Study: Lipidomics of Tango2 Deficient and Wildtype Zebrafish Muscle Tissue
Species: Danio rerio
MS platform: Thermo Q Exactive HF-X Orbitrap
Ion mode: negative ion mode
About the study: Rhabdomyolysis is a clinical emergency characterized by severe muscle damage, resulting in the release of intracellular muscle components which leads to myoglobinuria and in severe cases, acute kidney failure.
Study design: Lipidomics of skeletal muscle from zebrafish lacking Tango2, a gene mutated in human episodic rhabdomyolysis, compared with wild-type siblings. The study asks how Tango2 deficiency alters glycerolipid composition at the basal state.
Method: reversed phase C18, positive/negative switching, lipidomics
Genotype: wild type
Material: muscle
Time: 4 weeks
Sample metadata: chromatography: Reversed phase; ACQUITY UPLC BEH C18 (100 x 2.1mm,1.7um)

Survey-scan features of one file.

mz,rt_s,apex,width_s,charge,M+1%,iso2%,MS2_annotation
1562.1181,671,4.1e6,5,1,96,-,
768.5574,672,6.7e7,8,1,48,-,PE 38:3; C43H80NO8P [M-H]-
844.6105,672,1.5e7,18,1,54,29,PC 37:2; C45H86NO8P [M+HCOO]-
784.5891,672,6.7e6,16,1,53,16,
883.6295,672,3.5e6,8,-,-,-,
878.6042,674,1.5e7,6,1,49,-,
788.6265,674,4.7e6,6,-,-,-,
633.6211,675,1.9e7,8,1,48,11,
780.5572,675,1.7e7,6,1,52,-,
838.5559,675,3.6e6,40,1,35,-,
750.5468,676,8.1e7,6,1,47,12,C43H78NO7P [M-H]-
730.5421,676,3.4e7,8,1,45,-,PE 35:1; C40H78NO8P [M-H]-
888.6266,676,2.2e7,5,1,54,19,
764.5610,676,6.6e6,6,1,54,-,
1261.8182,676,4.3e6,6,1,63,24,
1103.7614,677,3.6e6,14,-,-,-,
700.5309,679,3.6e7,8,1,44,11,C39H76NO7P [M-H]-
798.5681,679,1.1e7,8,-,-,-,
663.6317,679,6.7e6,8,1,54,10,C43H83O4-
900.6377,679,4.2e6,6,1,56,16,
862.6106,680,1.4e7,6,1,54,26,
1235.8028,680,4.9e6,6,1,79,30,
844.5867,680,4.4e6,6,1,74,23,PE 44:7; C49H84NO8P [M-H]-
788.5634,681,1.5e7,6,1,49,-,
858.6257,682,3.4e7,14,1,57,-,PC 38:2; C46H88NO8P [M+HCOO]-
818.5713,682,2.9e7,6,1,50,18,
794.5731,682,2.3e7,8,1,50,-,
798.6049,682,1.4e7,15,1,57,-,
806.5946,684,1.2e8,6,1,46,14,
746.5729,684,5.5e7,6,1,48,11,
782.5730,684,9.0e6,16,-,-,-,
756.5579,684,7.5e6,15,1,51,-,PE 37:2; C42H80NO8P [M-H]-
804.6170,684,4.2e6,5,1,47,-,
1646.2338,684,3.6e6,8,1,98,61,
832.6101,685,4.5e8,8,1,51,15,
772.5886,685,2.0e8,8,1,50,14,C43H84NO8P [M-H]-
1620.2193,685,3.3e7,6,1,106,59,
1594.2036,685,1.7e7,6,1,94,51,
866.6308,685,6.6e6,8,1,57,-,
1617.2579,685,3.6e6,6,1,107,59,
829.6469,686,2.1e7,8,1,58,14,SM 40:2;O2; C45H89N2O6P [M+HCOO]-
769.6252,686,2.1e7,8,1,45,-,
726.5466,686,1.9e7,14,1,44,14,
822.5798,686,7.0e6,9,1,61,48,
849.5998,686,5.0e6,10,1,47,20,
900.5963,686,4.0e6,9,1,44,-,
802.5787,687,6.9e6,6,1,48,-,
838.6007,687,5.1e6,6,1,59,-,
860.6357,689,8.5e6,13,1,46,-,
1036.7042,689,8.3e6,7,1,64,22,
884.6408,689,7.3e6,9,1,48,22,
1600.1948,689,6.9e6,5,1,96,63,
1564.1700,689,3.6e6,6,1,98,83,
812.5838,690,1.3e8,6,1,49,15,
855.6625,690,2.8e7,6,1,56,17,SM 42:3;O2; C47H91N2O6P [M+HCOO]-
803.6309,690,2.6e7,6,1,40,-,
743.6096,690,2.5e7,6,1,47,12,
795.6411,690,2.5e7,6,1,54,14,
776.5625,691,1.1e8,8,1,49,-,C45H80NO7P [M-H]-
610.5432,691,1.3e7,8,1,48,10,
564.5375,691,1.1e7,8,1,39,10,Cer 36:1;O2; C36H71NO3 [M-H]-
892.6205,691,7.3e6,6,1,53,-,
783.5765,692,4.4e6,16,-,-,-,
770.5733,694,1.6e7,14,1,43,-,PE 38:2; C43H82NO8P [M-H]-
802.6441,694,7.7e6,6,-,-,-,
1062.7206,695,1.5e8,6,1,69,26,C63H101NO10P-
1002.6989,695,3.7e7,6,1,66,24,
794.5730,695,9.4e6,8,1,50,-,
1052.6911,695,5.1e6,5,1,69,44,
744.5574,696,2.5e8,6,1,47,12,
718.5416,696,1.0e7,8,1,49,11,PE 34:0; C39H78NO8P [M-H]-
1762.2781,696,8.4e6,6,1,112,84,
876.6251,697,7.7e6,6,1,59,-,
1490.1205,697,6.3e6,6,1,94,44,
812.5451,697,5.9e6,8,1,45,18,
714.5466,699,1.5e7,12,1,46,12,C40H78NO7P [M-H]-
867.6626,699,1.1e7,6,1,57,23,
910.6576,699,4.1e6,13,1,62,25,
807.6407,700,8.9e6,6,1,49,20,
788.5482,700,4.3e6,85,-,-,-,
688.5901,700,3.5e6,6,1,49,-,
1117.7767,701,8.3e6,7,1,66,24,
802.5786,703,1.4e7,7,1,59,-,
875.6886,703,4.6e6,6,1,49,12,
815.6679,703,3.8e6,6,-,-,-,
778.5785,704,2.6e7,8,1,44,-,C45H82NO7P [M-H]-
846.6270,704,1.6e7,8,1,55,17,PC 37:1; C45H88NO8P [M+HCOO]-
609.5594,704,1.1e7,8,1,41,8,
820.6119,704,1.0e7,6,1,49,-,PC 35:0; C43H86NO8P [M+HCOO]-
841.6468,704,9.5e6,6,1,38,-,C47H90N2O8P-
781.6255,704,8.5e6,6,1,47,-,
786.6045,704,7.8e6,8,1,49,17,
760.5882,704,5.6e6,8,1,41,15,C42H84NO8P [M-H]-
783.6409,705,8.7e6,13,-,-,-,
932.6539,705,4.5e6,6,1,61,-,
843.6628,707,8.9e6,12,1,51,17,
960.6733,707,6.7e6,6,1,63,28,
906.6374,709,3.0e7,7,1,54,19,
842.6770,709,9.4e6,7,-,-,-,
820.5894,709,6.9e6,5,1,52,-,PE 42:5; C47H84NO8P [M-H]-
826.6000,709,5.3e6,7,1,45,11,
934.6576,709,4.7e6,8,1,72,-,
796.5891,711,6.8e7,7,1,53,15,C45H84NO8P [M-H]-
757.6253,711,2.7e7,7,-,-,-,
916.6582,711,1.6e7,7,1,57,22,
784.6386,711,5.2e6,18,1,48,-,
780.5907,711,4.4e6,12,1,43,-,
790.5790,711,3.9e6,5,1,54,-,
745.7107,711,3.7e6,9,1,55,-,
818.6291,712,3.1e7,7,1,53,13,
758.6112,712,1.4e7,5,1,51,13,
1131.7918,712,3.9e6,11,1,56,21,
816.6600,713,2.4e7,7,-,-,-,
852.6373,713,6.2e6,8,1,51,42,
862.6648,713,4.3e6,7,1,52,-,
890.6424,715,4.9e7,7,1,54,19,
1263.8345,715,5.0e6,7,1,67,36,
675.6681,716,2.3e7,7,1,54,15,
758.5732,716,9.2e6,8,1,53,-,PE 37:1; C42H82NO8P [M-H]-
640.5905,716,5.6e6,7,1,45,12,C39H79NO5 [M-H]-
705.6789,717,1.3e7,7,1,53,12,
728.5624,718,8.9e7,7,1,46,12,
702.5468,718,1.3e7,7,1,45,-,C39H78NO7P [M-H]-
886.6572,720,1.6e7,7,1,59,18,
856.6934,720,9.2e6,8,-,-,-,
826.6361,720,7.4e6,7,1,45,16,
754.5790,720,5.0e6,11,1,45,-,
970.7238,721,4.9e6,5,1,60,15,
860.6421,722,3.5e7,8,1,50,16,
1064.7360,722,2.1e7,7,1,74,26,
834.6263,722,1.8e7,7,1,57,16,
800.6205,722,1.4e7,8,1,53,18,
774.6046,722,9.0e6,7,1,50,11,
855.6622,722,5.4e6,7,-,-,-,SM 42:3;O2; C47H91N2O6P [M+HCOO]-
1004.7144,722,5.3e6,7,1,68,27,
795.6412,722,4.7e6,8,1,64,-,
830.6758,724,3.9e7,7,-,-,-,
876.6798,724,7.3e6,7,1,57,-,
866.6525,724,5.8e6,8,1,56,55,
857.6783,725,1.3e8,7,1,56,16,SM 42:2;O2; C47H93N2O6P [M+HCOO]-
797.6568,725,1.1e8,7,1,52,-,
824.6658,725,1.4e7,7,1,59,13,
912.6732,725,1.3e7,8,1,57,18,PC 42:3; C50H94NO8P [M+HCOO]-
944.7076,725,5.6e6,7,1,64,24,
852.6524,725,5.4e6,8,1,52,17,
1670.3556,725,4.8e6,5,1,82,43,
847.6494,725,4.6e6,7,-,-,-,
874.6690,725,4.4e6,7,1,55,-,
925.6658,725,4.0e6,8,1,46,-,
870.6690,725,3.7e6,8,1,48,-,
664.5907,726,8.3e6,6,1,39,-,
780.5946,726,4.8e6,6,1,49,-,C45H84NO7P [M-H]-
689.6837,726,4.2e6,8,1,55,-,
618.5849,728,7.2e6,6,1,39,-,
1090.7513,728,6.7e6,6,1,80,29,C65H105NO10P-
938.6880,728,3.9e6,12,-,-,-,
719.6947,728,3.8e6,6,1,51,-,
883.6919,728,3.7e6,8,1,52,22,
831.6625,729,1.1e8,6,1,48,15,
771.6411,729,1.0e8,6,1,50,12,
799.6575,729,2.0e7,10,1,24,-,
716.5626,729,6.2e6,6,1,46,10,
804.5943,729,3.6e6,5,1,49,-,
690.6080,730,9.4e6,6,1,45,11,
644.6008,730,8.2e6,6,1,40,16,
844.6518,730,6.8e6,10,1,60,-,
680.6220,730,5.2e6,8,1,52,9,C42H82NO5-
798.6059,730,5.1e6,9,1,54,-,
821.6336,730,4.3e6,6,1,49,41,
638.5750,731,7.2e6,6,1,49,17,
592.5693,731,6.5e6,6,1,45,-,
904.6570,731,6.3e6,6,1,52,17,
772.5898,733,1.6e7,8,1,48,12,
808.6700,734,1.2e7,7,1,46,14,
854.6758,734,8.8e6,7,1,54,22,
654.6062,735,1.0e7,13,1,42,-,C40H81NO5 [M-H]-
742.5781,735,3.7e6,16,1,47,-,
871.6938,737,7.9e6,13,-,-,-,SM 43:2;O2; C48H95N2O6P [M+HCOO]-
960.6846,737,6.7e6,7,1,56,-,
900.6736,737,3.6e6,7,1,58,-,PC 41:2; C49H94NO8P [M+HCOO]-
782.6543,738,1.2e7,8,1,46,14,
828.6599,738,8.9e6,5,1,56,-,
818.6315,738,5.5e6,7,1,58,39,
859.6947,739,7.2e6,7,1,53,16,SM 42:1;O2; C47H95N2O6P [M+HCOO]-
848.6428,739,6.9e6,7,1,55,21,
799.6728,739,6.3e6,7,-,-,-,
934.6688,741,1.3e7,7,1,53,23,
869.6780,741,7.2e6,7,1,50,-,
809.6565,741,7.1e6,5,1,53,-,
664.6269,741,6.8e6,8,1,48,10,
874.6579,741,5.4e6,12,1,60,20,
694.6377,741,5.4e6,8,1,52,10,C43H84NO5-
844.6914,742,3.4e7,8,-,-,-,
944.6895,742,1.4e7,7,1,59,22,
880.6679,742,8.8e6,7,1,55,50,
811.6725,742,7.1e6,13,-,-,-,
890.6966,742,6.4e6,8,1,57,14,
872.6984,742,4.1e6,13,1,33,-,
958.7250,742,3.9e6,7,1,55,-,
833.6781,743,7.3e6,7,1,48,14,SM 40:0;O2; C45H93N2O6P [M+HCOO]-
773.6569,743,6.8e6,7,1,48,12,
637.5909,743,4.6e6,8,-,-,-,
800.6688,745,5.5e6,11,1,45,15,
962.6894,745,4.6e6,8,1,59,29,
918.6738,746,2.7e7,7,1,53,19,
668.6220,746,1.8e7,8,1,44,10,
638.6140,746,4.0e6,7,-,-,-,
704.5975,746,3.7e6,13,1,50,42,
787.7570,746,3.7e6,8,1,57,-,
785.6567,747,5.4e7,7,1,50,13,
845.6788,747,5.4e7,7,1,52,14,
812.6661,747,1.2e7,13,1,58,-,
652.5910,749,4.5e6,7,1,46,-,
678.6425,750,5.5e6,7,1,47,12,
606.5851,750,3.9e6,7,1,35,-,
717.7151,753,1.8e7,7,1,51,16,
747.7263,753,7.6e6,7,1,58,18,
756.5938,753,6.7e6,8,1,44,-,
914.6886,754,3.4e7,7,1,58,19,PC 42:2; C50H96NO8P [M+HCOO]-
854.6674,754,1.4e7,7,1,56,16,
782.6102,754,4.1e6,7,1,53,-,
652.6270,755,6.3e6,13,1,43,10,
796.6699,755,5.2e6,7,1,45,-,
842.6753,755,4.0e6,7,1,45,-,
888.6728,757,2.8e7,7,1,60,18,
828.6518,757,1.4e7,7,1,48,13,
862.6586,757,1.1e7,13,1,53,-,
802.6365,757,4.4e6,7,1,63,-,
858.7074,758,2.7e7,7,1,57,-,
894.6836,758,7.2e6,5,1,58,46,
972.7399,758,5.8e6,7,1,64,23,
940.7040,758,5.3e6,9,1,65,19,PC 44:3; C52H98NO8P [M+HCOO]-
904.7119,758,4.8e6,7,1,61,20,
885.7094,759,1.5e7,7,1,57,19,SM 44:2;O2; C49H97N2O6P [M+HCOO]-
825.6885,759,1.2e7,7,-,-,-,
852.6980,759,5.0e6,7,1,51,-,
932.6886,761,4.8e6,11,1,55,20,
761.7408,762,4.5e6,7,1,58,16,
731.7303,762,4.3e6,8,1,57,-,
859.6939,763,8.4e7,7,1,54,17,SM 42:1;O2; C47H95N2O6P [M+HCOO]-
799.6724,763,7.8e7,7,1,53,14,
826.6804,763,4.6e7,7,1,53,15,
692.6219,763,3.6e7,7,1,50,12,
646.6164,763,2.9e7,7,1,48,11,C42H80NO3-
682.6381,763,1.9e7,12,1,51,12,
872.6850,763,1.1e7,7,1,51,16,
682.5942,763,5.7e6,7,1,57,43,
876.6822,763,5.4e6,8,-,-,-,
849.6650,765,4.8e6,8,1,65,35,
817.8040,765,3.7e6,7,1,57,-,
666.6064,767,2.4e7,7,1,45,13,
620.6005,767,2.1e7,7,1,45,10,
800.6223,767,5.7e6,8,1,49,-,
656.5777,767,5.1e6,7,1,42,35,
962.7000,770,5.5e6,7,1,63,38,
810.6858,771,1.9e7,7,1,52,15,
856.6915,771,1.3e7,7,1,54,-,
846.6623,771,8.6e6,7,1,54,46,
840.6964,773,7.3e6,7,1,57,-,
902.6891,773,5.5e6,8,1,70,24,
872.7231,774,3.7e6,14,-,-,-,
946.7051,775,1.1e7,7,1,56,22,
861.7096,775,3.6e6,7,-,-,-,
828.6964,777,5.7e6,7,1,53,16,
696.6532,778,1.5e7,7,1,49,12,
873.7104,779,7.7e6,12,1,63,22,SM 43:1;O2; C48H97N2O6P [M+HCOO]-
813.6887,779,7.3e6,14,1,56,18,
666.6427,779,5.9e6,12,1,48,10,C42H85NO4 [M-H]-
680.6221,783,1.3e7,7,1,45,-,
942.7197,783,1.2e7,7,1,61,21,C52H100NO8P [M+HCOO]-
634.6164,783,1.1e7,7,1,43,10,C41H81NO3 [M-H]-
789.7731,783,6.2e6,7,1,58,16,
882.6989,783,5.0e6,7,1,62,20,
759.7622,785,1.5e7,5,1,57,19,
916.7041,788,3.8e7,7,1,63,19,PC 42:1; C50H98NO8P [M+HCOO]-
856.6829,788,1.6e7,7,1,53,19,
680.6578,788,7.8e6,7,1,50,12,
890.6884,788,6.9e6,7,1,62,-,PC 40:0; C48H96NO8P [M+HCOO]-
726.6645,788,4.0e6,7,1,50,10,
906.6742,788,3.7e6,7,1,68,50,
880.7278,789,5.6e6,7,1,49,15,
854.7122,794,1.1e7,7,1,53,12,
887.7251,794,9.5e6,7,1,62,18,
827.7043,794,9.2e6,5,1,52,14,
720.6533,794,6.2e6,5,1,48,12,
674.6476,794,4.5e6,5,1,48,-,
694.6376,798,3.4e7,5,1,50,12,
648.6320,798,2.4e7,5,1,48,12,
684.6086,798,6.4e6,5,1,43,40,
838.7166,801,4.6e6,7,1,60,18,
884.7226,801,3.5e6,7,1,58,-,
930.7202,802,4.8e6,7,1,51,20,
1443.9368,806,4.8e6,23,1,84,-,
1493.9517,808,4.4e6,23,1,86,-,
970.7510,812,5.5e6,7,1,51,21,
831.8200,812,3.7e6,7,1,52,17,
801.8096,813,9.5e6,7,1,65,21,
1469.9514,815,3.7e6,44,1,82,-,
944.7351,816,1.4e7,7,1,63,20,
884.7135,816,6.3e6,7,1,66,19,
1445.9519,820,9.9e6,20,1,89,-,
1495.9671,820,7.6e6,20,1,81,-,
882.7426,821,4.5e6,7,1,48,-,
1471.9669,825,5.9e6,38,1,79,-,
1447.9673,837,1.3e7,24,1,82,-,
862.6874,837,7.7e6,8,1,54,19,
843.8567,839,8.4e6,7,1,67,21,
1497.9807,839,6.3e6,34,1,89,-,
1474.9871,840,6.8e6,23,-,-,-,
1473.9817,844,7.5e6,27,-,-,-,
1499.9953,844,4.0e6,40,-,-,-,
1449.9823,849,1.2e7,28,1,85,-,
1475.9963,849,6.2e6,35,-,-,-,
1477.0022,859,5.0e6,29,-,-,-,
885.9030,863,5.9e6,8,1,71,25,
1451.9954,870,8.6e6,44,1,76,-,
1478.0103,870,4.6e6,43,1,63,-,
927.9508,884,4.6e6,7,1,65,25,
969.9970,904,3.6e6,7,1,76,27,
